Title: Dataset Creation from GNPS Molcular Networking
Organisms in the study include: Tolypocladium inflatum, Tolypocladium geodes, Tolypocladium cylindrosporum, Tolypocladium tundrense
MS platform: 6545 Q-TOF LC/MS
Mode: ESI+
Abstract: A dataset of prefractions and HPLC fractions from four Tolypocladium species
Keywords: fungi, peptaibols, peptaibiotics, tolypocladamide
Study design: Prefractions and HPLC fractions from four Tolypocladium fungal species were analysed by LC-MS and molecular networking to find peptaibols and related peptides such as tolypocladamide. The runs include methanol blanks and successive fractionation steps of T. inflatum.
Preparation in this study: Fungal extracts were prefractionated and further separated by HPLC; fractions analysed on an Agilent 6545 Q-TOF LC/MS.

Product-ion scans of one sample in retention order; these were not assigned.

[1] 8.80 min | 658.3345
- top, > 50 %: 658.3338
- low, ≤ 5 %: 246.0901; 253.1027; 271.1125; 273.0846; 278.1561; 399.2868; 400.3182; 424.2135; 532.4759; 548.3635; 549.3061; 562.8312; 564.3439; 570.3198; 578.8010; 595.7938; 601.3024; 602.2919; 613.3952; 620.2045; 621.8239; 621.8935; 624.3873; 626.4045; 627.8615; 638.3622; 642.3310; 642.4249

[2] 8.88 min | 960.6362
- top, > 50 %: 222.1484; 546.3514; 631.4041; 632.4090
- high, 20–50 %: 194.1549; 435.2869; 547.3541; 564.3624; 649.4138; 650.4166; 762.4992
- mid, 5–20 %: 104.1051; 111.0784; 195.1557; 223.1509; 239.1752; 436.2868; 559.3456; 565.3688; 577.3603; 603.4091; 614.4036; 633.4190; 651.4169; 744.4852; 763.5059; 878.5054
- low, ≤ 5 %: 328.2224; 492.3075; 520.3213; 528.3425; 548.3573; 613.3871; 747.5184; 764.5059; 876.5891

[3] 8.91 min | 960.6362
- top, > 50 %: 194.1530; 222.1485
- high, 20–50 %: 223.1511
- mid, 5–20 %: 84.0804; 111.0799; 169.1202; 195.1556; 435.2833; 546.3517; 547.3577; 564.3636
- low, ≤ 5 %: 55.0180; 115.0883; 129.1013; 215.1368; 224.1538; 239.1727; 279.2053; 417.2752; 436.2856; 492.3073; 565.3636; 603.4092; 631.4037; 632.4067

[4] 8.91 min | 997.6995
- top, > 50 %: 997.7012
- low, ≤ 5 %: 100.0735; 343.2196; 524.3430; 570.4284; 612.4146; 629.9088; 678.3036; 708.3605; 907.6224

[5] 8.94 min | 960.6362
- top, > 50 %: 960.6338
- high, 20–50 %: 649.4158
- mid, 5–20 %: 222.1460; 435.2814; 631.4053; 632.4127; 650.4202; 762.4953; 763.5061; 875.5834; 876.5876
- low, ≤ 5 %: 104.1064; 194.1530; 222.2175; 328.2154; 414.2723; 436.2932; 492.3077; 510.3526; 528.3659; 546.3516; 564.3553; 565.3691; 577.3547; 578.0196; 578.3526; 633.4111; 650.0840; 651.4185; 763.1514; 764.5001; 867.3931; 877.5927; 878.5827; 901.4703; 943.6366

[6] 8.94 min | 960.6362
- top, > 50 %: 194.1525; 222.1485; 631.4050; 649.4169
- high, 20–50 %: 223.1516; 435.2859; 546.3537; 564.3655; 632.4080; 650.4218
- mid, 5–20 %: 111.0798; 239.1734; 492.3068; 493.3092; 528.3322; 547.3542; 548.3643; 566.3643; 633.4119; 762.5024; 763.5036
- low, ≤ 5 %: 195.1590; 436.2944; 519.3542; 537.3718; 565.3741; 570.7614; 577.3540; 613.3915; 615.4034; 628.8976; 651.4149; 745.4926; 795.5422; 875.5797; 876.5880

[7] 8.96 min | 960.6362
- top, > 50 %: 960.6343
- high, 20–50 %: 631.4041; 649.4138; 875.5795
- mid, 5–20 %: 222.1471; 546.3501; 632.4073; 650.4142; 762.5005; 763.4977; 876.5839
- low, ≤ 5 %: 238.1533; 418.2756; 508.3430; 527.3600; 564.3695; 565.3618; 577.3590; 631.7243; 633.4136; 650.0661; 650.1733; 740.4976; 744.4860; 745.4999; 764.4996; 875.5155; 876.0194; 877.5802; 917.2565; 927.7982; 943.6220

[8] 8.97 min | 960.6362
- top, > 50 %: 222.1485; 631.4055; 649.4152
- high, 20–50 %: 194.1537; 435.2839; 546.3530; 632.4082; 650.4188
- mid, 5–20 %: 84.0807; 195.1553; 223.1519; 417.2671; 436.2877; 492.3026; 528.3378; 530.3519; 547.3536; 564.3650; 565.3729; 603.4114; 613.3928; 631.0696; 633.4075; 651.4168; 744.4806; 762.4987; 763.5088; 793.0382; 857.5732; 876.5922
- low, ≤ 5 %: 312.3197; 314.2377; 397.3058; 547.2619; 745.5055; 765.5174

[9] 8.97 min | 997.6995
- top, > 50 %: 997.6985
- mid, 5–20 %: 739.4907
- low, ≤ 5 %: 252.1967; 320.1607; 328.2195; 428.2768; 564.3773; 580.3726; 655.4404; 806.5378; 824.5395; 891.5908; 926.6342; 940.9788

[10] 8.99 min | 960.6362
- top, > 50 %: 960.6350
- high, 20–50 %: 631.4040; 649.4127; 875.5831
- mid, 5–20 %: 194.1499; 222.1487; 493.3026; 526.3561; 546.3452; 632.4086; 650.4123; 762.4992; 763.4996; 876.5867
- low, ≤ 5 %: 55.0548; 195.1485; 223.1544; 435.2804; 474.2940; 545.3331; 564.3582; 621.0789; 626.8500; 649.9600; 651.4232; 744.4805; 764.4868; 877.5888; 878.6132; 942.6171; 942.6548; 943.6448; 954.6423

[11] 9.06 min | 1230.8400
- top, > 50 %: 1230.8409
- low, ≤ 5 %: 84.0799; 112.0739; 194.1541; 195.1543; 204.1695; 222.1487; 223.1513; 289.2213; 389.2781; 417.2748; 474.2936; 500.3512; 526.3524; 528.3412; 529.3479; 546.3553; 559.3452; 613.3930; 631.4033; 632.4065; 646.4137; 744.4871; 745.4874; 857.5724; 858.5789; 859.5847; 942.6227; 943.6276; 1027.6758; 1029.6833; 1068.6383; 1080.0043; 1155.7679; 1156.7751; 1158.7029

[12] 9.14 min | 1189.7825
- top, > 50 %: 1045.6890; 1189.7795
- high, 20–50 %: 1046.6914
- mid, 5–20 %: 649.4142; 960.6358; 961.6359; 1047.6945
- low, ≤ 5 %: 389.2799; 482.3282; 631.4048; 650.4152; 762.5019; 875.5804; 876.5832; 962.6356; 1048.6959

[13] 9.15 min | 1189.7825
- top, > 50 %: 631.4041; 649.4158; 875.5833; 960.6365; 961.6415; 1045.6887; 1046.6899
- high, 20–50 %: 222.1485; 632.4072; 650.4194; 762.5007; 763.5024; 876.5852; 962.6437
- mid, 5–20 %: 84.0797; 194.1517; 435.2823; 546.3542; 564.3651; 764.5094; 877.5892; 963.6436; 1047.6912
- low, ≤ 5 %: 143.1160; 180.1364; 223.1532; 417.2746; 441.3035; 526.3610; 546.3052; 547.3565; 577.3615; 612.4070; 633.4096; 744.4862; 1048.6965

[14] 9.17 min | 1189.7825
- top, > 50 %: 1045.6887; 1189.7809
- high, 20–50 %: 1046.6918
- mid, 5–20 %: 762.4976; 960.6336; 961.6409; 1047.6918
- low, ≤ 5 %: 222.1469; 546.3529; 631.4063; 649.4167; 875.5839; 876.5911; 962.6396; 1048.6874

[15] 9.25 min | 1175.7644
- top, > 50 %: 208.1328; 617.3885; 618.3928
- high, 20–50 %: 180.1379; 222.1483; 532.3376; 550.3479; 619.3989; 631.4034; 635.4017; 636.3987; 748.4802
- mid, 5–20 %: 58.0652; 111.0795; 181.1418; 194.1528; 209.1357; 421.2688; 478.2881; 517.3399; 533.3411; 551.3502; 558.2825; 564.3643; 601.3916; 602.3985; 620.4025; 621.4108; 632.4077; 637.4052; 649.4161; 650.4271; 733.4933; 749.4845; 861.5637; 862.5676

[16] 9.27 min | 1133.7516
- top, > 50 %: 1045.6876; 1046.6907
- high, 20–50 %: 1047.6993; 1133.7518
- mid, 5–20 %: 649.4113; 876.5846; 960.6379; 961.6345; 962.6342; 1048.6958
- low, ≤ 5 %: 222.1444; 492.3072; 517.2352; 526.3549; 565.3626; 650.4158; 762.5006; 800.0457; 875.5798; 877.5884; 961.4376; 963.6401; 991.5514; 1047.4121; 1114.3772; 1115.7456; 1116.7262; 1117.7174; 1130.7830

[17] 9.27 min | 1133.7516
- top, > 50 %: 631.4043; 632.4073; 649.4141; 762.5003; 875.5823; 960.6364; 961.6376
- high, 20–50 %: 222.1474; 650.4161; 763.5079; 876.5848; 1045.6862; 1046.6869
- mid, 5–20 %: 465.1664; 492.3094; 526.3567; 531.3578; 546.3568; 550.3609; 564.3614; 577.3520; 611.4086; 633.4112; 651.4177; 764.5059; 771.1559; 857.5657; 861.5775; 862.5900; 877.6002; 942.6243; 962.6400; 963.6452; 1047.6902; 1048.6871
- low, ≤ 5 %: 1098.5703

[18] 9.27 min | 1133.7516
- top, > 50 %: 222.1481; 631.4045
- high, 20–50 %: 194.1545; 546.3535; 564.3637; 632.4084; 649.4203
- mid, 5–20 %: 84.0802; 102.0901; 104.1049; 195.1585; 223.1507; 224.1537; 275.2063; 328.2217; 435.2832; 492.3062; 547.3521; 549.3647; 565.3647; 578.3573; 633.4072; 650.4153; 651.4190; 662.4509; 762.4995; 876.5847
- low, ≤ 5 %: 55.0177; 215.1370; 312.2262; 333.2072; 531.3594; 603.4123; 633.4486; 875.5814; 941.6209

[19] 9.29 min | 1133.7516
- top, > 50 %: 1045.6881; 1046.6938; 1133.7523
- high, 20–50 %: 960.6345; 1047.6938
- mid, 5–20 %: 194.1506; 222.1458; 649.4131; 762.5082; 875.5848; 961.6364; 1116.7113
- low, ≤ 5 %: 547.3446; 577.3544; 631.4035; 908.4767; 962.6454; 978.6221; 1046.7832; 1047.1837; 1048.6982; 1117.7206; 1119.9287

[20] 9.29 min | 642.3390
- top, > 50 %: 642.3390
- low, ≤ 5 %: 135.0422; 171.0623; 194.1511; 195.1565; 200.1461; 222.1496; 232.1264; 314.2203; 383.2630; 386.3000; 412.3170; 418.2723; 461.1209; 484.3362; 487.2238; 505.3671; 509.3356; 528.3356; 539.3579; 540.2711; 540.3837; 546.3563; 586.4495; 606.8911; 608.3710; 613.3867; 622.4257; 626.4371; 627.3716; 628.3854; 631.4097; 633.1050

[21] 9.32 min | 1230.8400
- top, > 50 %: 1230.8400
- low, ≤ 5 %: 116.1042; 195.1552; 204.1682; 205.1768; 222.1457; 417.2753; 564.3621; 631.4091; 960.6472; 1045.6926; 1046.6924; 1070.6671; 1145.4902; 1161.6727

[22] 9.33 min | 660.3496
- top, > 50 %: 141.0522; 201.1617; 271.1113; 660.3407
- high, 20–50 %: 71.0128; 173.0560; 194.1504; 195.1103; 245.1145; 342.2108; 423.1763; 455.2343; 476.1963; 570.2451; 599.3195
- mid, 5–20 %: 58.0662; 62.9804; 96.0884; 111.0798; 125.0982; 225.1631; 252.1040; 272.1143; 322.1412; 322.2783; 323.3147; 328.1693; 339.1628; 356.0001; 363.2953; 385.7539; 408.2026; 457.1959; 625.3398; 625.3828; 643.3412

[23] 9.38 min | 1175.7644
- top, > 50 %: 946.6216; 1031.6685; 1032.6766
- high, 20–50 %: 617.3883; 618.3901; 635.3995; 636.4025; 748.4837; 749.4849; 861.5680; 862.5665; 947.6270
- mid, 5–20 %: 111.0802; 194.1516; 222.1492; 328.2263; 492.3053; 535.3553; 546.3531; 550.3523; 551.3531; 619.3987; 631.4053; 632.4035; 649.4124; 650.4274; 762.4924; 863.5715; 875.5790; 876.5803; 948.6229; 949.6268; 1033.6815
- low, ≤ 5 %: 532.3276; 929.6078; 1034.6791

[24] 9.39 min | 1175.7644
- top, > 50 %: 208.1319; 617.3905
- high, 20–50 %: 180.1378; 532.3365; 550.3431; 618.3936; 631.4056; 635.4001; 636.4039; 748.4835; 749.4861
- mid, 5–20 %: 160.1433; 194.1522; 209.1361; 222.1474; 403.2564; 405.2759; 421.2684; 435.2868; 441.3021; 478.2910; 533.3408; 534.3456; 551.3457; 564.3577; 602.4012; 619.3997; 620.4064; 632.4077; 649.4152; 730.4713; 731.4764; 733.4904; 762.4996; 861.5672; 862.5703

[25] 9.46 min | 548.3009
- top, > 50 %: 548.3008
- low, ≤ 5 %: 181.1422; 186.0885; 238.1217; 344.1630; 514.2518; 533.2761

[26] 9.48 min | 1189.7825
- top, > 50 %: 1045.6888; 1189.7860
- high, 20–50 %: 1046.6919
- mid, 5–20 %: 649.4144; 762.4967; 960.6376; 961.6414; 1047.6945
- low, ≤ 5 %: 631.4000; 763.5029; 875.5837; 876.5867; 962.6392; 1048.6976

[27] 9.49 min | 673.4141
- top, > 50 %: 673.4135
- mid, 5–20 %: 232.1284; 409.1693
- low, ≤ 5 %: 147.0759; 186.1288; 191.1793; 214.0828; 268.1225; 276.1555; 283.1392; 323.1586; 339.1569; 375.2939; 378.2362; 409.1129; 410.1697; 417.3213; 426.2970; 427.3052; 444.3086; 483.0296; 529.3589; 530.3652; 603.8622; 616.3877; 629.2542; 639.4008; 640.3922; 657.4315; 658.4077

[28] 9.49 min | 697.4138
- top, > 50 %: 697.4141
- low, ≤ 5 %: 113.0613; 123.0806; 199.1258; 221.1348; 272.1812; 289.1408; 433.1697; 475.2104; 552.1201; 569.3516; 631.4044

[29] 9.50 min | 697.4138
- top, > 50 %: 697.4135
- mid, 5–20 %: 569.3542
- low, ≤ 5 %: 64.9767; 176.0708; 180.0593; 239.0916; 264.0921; 272.1042; 277.1142; 280.1326; 305.0961; 305.1178; 307.1245; 324.1334; 325.1149; 331.1138; 349.1105; 350.1147; 351.1248; 365.2075; 395.1931; 395.2542; 405.1732; 421.1987; 423.1852; 433.1673; 465.3075; 550.3646; 551.3461; 552.3464; 553.3529; 570.3559; 571.3596; 652.3860; 653.4037; 680.3935

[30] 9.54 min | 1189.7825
- top, > 50 %: 1045.6908; 1046.6926; 1189.7823
- mid, 5–20 %: 631.4034; 649.4167; 875.5833; 960.6346; 961.6354; 1047.6954
- low, ≤ 5 %: 762.5021; 962.6375

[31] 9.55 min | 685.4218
- top, > 50 %: 685.4142
- low, ≤ 5 %: 268.1266; 320.1194; 337.1496; 393.1746; 425.1383; 573.3670; 606.2774; 606.3477; 617.3856

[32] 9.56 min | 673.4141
- top, > 50 %: 673.4144
- high, 20–50 %: 409.1689
- mid, 5–20 %: 232.1273
- low, ≤ 5 %: 103.0862; 133.0853; 163.0600; 164.0693; 191.1750; 214.1132; 252.0997; 283.1338; 327.1308; 339.1631; 347.2972; 364.1794; 377.1754; 380.2870; 388.7298; 391.2849; 409.1054; 410.1692; 411.1677; 429.2231; 444.3165; 507.2769; 522.3367; 530.3630; 580.2473; 608.3275; 652.5676; 653.8838; 657.2900; 657.4187; 658.3326; 658.4207; 659.4364

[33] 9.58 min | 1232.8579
- top, > 50 %: 1232.8562
- low, ≤ 5 %: 204.1642; 222.1461; 328.2195; 452.2682; 531.3643; 556.9147; 560.3686; 578.3821; 634.4252; 649.4020; 663.4243; 776.5183; 875.5899; 1044.2528; 1161.6873; 1162.6796; 1163.6799; 1189.1151

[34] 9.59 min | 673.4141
- top, > 50 %: 673.4139
- high, 20–50 %: 409.1700
- mid, 5–20 %: 232.1267; 658.4019
- low, ≤ 5 %: 95.0834; 133.0865; 164.0682; 215.0953; 252.0995; 279.1367; 283.1360; 285.1243; 301.1479; 301.2480; 339.1646; 376.2905; 410.1795; 424.2212; 429.2242; 445.3144; 451.2243; 460.2251; 522.3450; 564.9006; 570.4379; 605.1564; 621.3926; 629.4330; 634.3918; 639.4013; 647.4354; 656.3093; 656.3911; 657.4169; 658.3312; 659.4453

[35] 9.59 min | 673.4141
- top, > 50 %: 409.1684
- high, 20–50 %: 339.1637
- mid, 5–20 %: 155.0802; 252.0996; 365.1438; 410.1694; 411.1743; 673.4125
- low, ≤ 5 %: 69.0322; 71.0845; 95.0834; 99.0439; 101.0691; 102.0524; 107.0823; 109.0641; 112.0762; 123.0801; 147.1164; 164.1041; 181.9954; 197.0905; 219.1097; 248.2344; 253.1035; 258.1465; 301.2481; 340.1635; 363.1644; 364.1641; 401.3198; 656.3517

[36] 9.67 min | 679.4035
- top, > 50 %: 679.4039
- low, ≤ 5 %: 87.0430; 89.0582; 99.0453; 125.1164; 173.0925; 175.1083; 209.0880; 233.1541; 239.1642; 264.0974; 267.1029; 269.1096; 271.1906; 287.1408; 303.2673; 325.1425; 339.7251; 346.2095; 365.1321; 376.3131; 468.8395; 545.3381; 551.3428; 582.9036; 587.2816; 635.4020; 669.3698

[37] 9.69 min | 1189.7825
- top, > 50 %: 1045.6895; 1189.7812
- high, 20–50 %: 1046.6929
- mid, 5–20 %: 649.4141; 875.5829; 960.6345; 961.6378; 1047.6908
- low, ≤ 5 %: 194.1544; 222.1484; 631.4044; 650.4225; 762.4958; 876.5897; 1048.6915; 1116.7234

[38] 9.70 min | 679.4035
- top, > 50 %: 679.4023
- low, ≤ 5 %: 84.0417; 91.0739; 97.1012; 101.0573; 133.0839; 175.1070; 176.1133; 179.0717; 197.0909; 256.1272; 258.1402; 267.1763; 278.1048; 286.1387; 303.2657; 304.1504; 304.2693; 305.2471; 314.3378; 330.2501; 345.2400; 349.1096; 365.1585; 376.3190; 377.3226; 517.3276; 522.3887; 523.3854; 544.2281; 544.3347; 551.3433; 555.2662; 602.3365; 635.3828; 661.4423

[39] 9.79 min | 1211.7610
- top, > 50 %: 1211.7603
- low, ≤ 5 %: 572.2693; 625.8772; 698.0291; 1139.7042

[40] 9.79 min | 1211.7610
- top, > 50 %: 1211.7601
- low, ≤ 5 %: 64.9772; 245.1330; 468.2815; 486.2829; 536.2726; 545.3466; 596.9225; 648.4014; 649.4045; 658.3326; 705.4333; 722.3932; 824.5095; 875.5978; 880.3094; 891.6620; 911.5588; 981.4791; 1011.8869; 1062.1088; 1124.6700; 1139.7000; 1140.7197; 1156.7227; 1193.7533; 1194.7522
